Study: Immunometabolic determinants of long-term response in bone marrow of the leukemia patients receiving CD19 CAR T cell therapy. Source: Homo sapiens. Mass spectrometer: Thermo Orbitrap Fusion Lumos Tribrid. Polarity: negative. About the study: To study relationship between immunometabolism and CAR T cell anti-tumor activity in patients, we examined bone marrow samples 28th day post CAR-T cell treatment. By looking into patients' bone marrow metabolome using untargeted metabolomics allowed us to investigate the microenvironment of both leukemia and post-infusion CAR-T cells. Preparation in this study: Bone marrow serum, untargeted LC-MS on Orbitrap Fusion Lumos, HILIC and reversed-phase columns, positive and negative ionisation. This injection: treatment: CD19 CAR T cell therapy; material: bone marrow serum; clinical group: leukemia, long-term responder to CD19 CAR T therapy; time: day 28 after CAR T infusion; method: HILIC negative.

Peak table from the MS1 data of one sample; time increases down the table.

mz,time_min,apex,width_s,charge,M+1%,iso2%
343.0858,1.61,2.2e5,12,-,-,-
274.0245,1.61,1.5e5,9,-,-,-
271.9630,1.61,7.1e4,35,-,-,-
225.0597,1.62,1.1e6,9,2,26,-
305.1757,1.62,9.4e5,9,1,20,-
155.0714,1.62,8.6e5,6,1,10,-
225.0697,1.62,5.9e5,16,2,22,-
239.0753,1.62,5.3e5,12,-,-,-
204.9812,1.62,5.1e5,6,-,-,-
296.0852,1.62,4.4e5,9,1,15,-
485.7441,1.62,1.6e5,12,-,-,-
300.0845,1.62,1.3e5,8,-,-,-
351.1638,1.62,1.3e5,9,-,-,-
648.3895,1.62,1.0e5,11,-,-,-
335.1171,1.62,9.2e4,13,-,-,-
209.1182,1.62,7.3e4,5,-,-,-
582.3783,1.63,6.6e5,28,-,-,-
487.2736,1.63,4.0e5,4,1,31,-
387.1850,1.63,4.0e5,28,1,25,33
521.3488,1.63,3.2e5,5,1,33,-
473.2885,1.63,2.7e5,5,-,-,-
471.7285,1.63,2.4e5,10,2,44,-
427.2625,1.63,1.7e5,2,-,-,-
195.0448,1.63,1.6e5,60,-,-,-
506.3253,1.63,1.4e5,22,-,-,-
401.0881,1.63,1.3e5,12,-,-,-
206.1550,1.63,1.3e5,57,-,-,-
191.0198,1.63,1.2e5,59,-,-,-
543.3315,1.63,1.1e5,2,-,-,-
420.2087,1.63,9.1e4,3,-,-,-
603.3496,1.63,8.9e4,11,-,-,-
347.1713,1.63,8.7e4,7,-,-,-
604.3620,1.63,7.8e4,14,-,-,-
540.2644,1.63,7.3e4,13,-,-,-
471.2429,1.63,7.0e4,7,-,-,-
113.0244,1.63,6.8e4,5,-,-,-
425.1823,1.63,6.7e4,7,-,-,-
759.5672,1.63,6.6e4,7,-,-,-
211.0182,1.64,2.5e5,16,-,-,-
423.2393,1.64,1.4e5,4,-,-,-
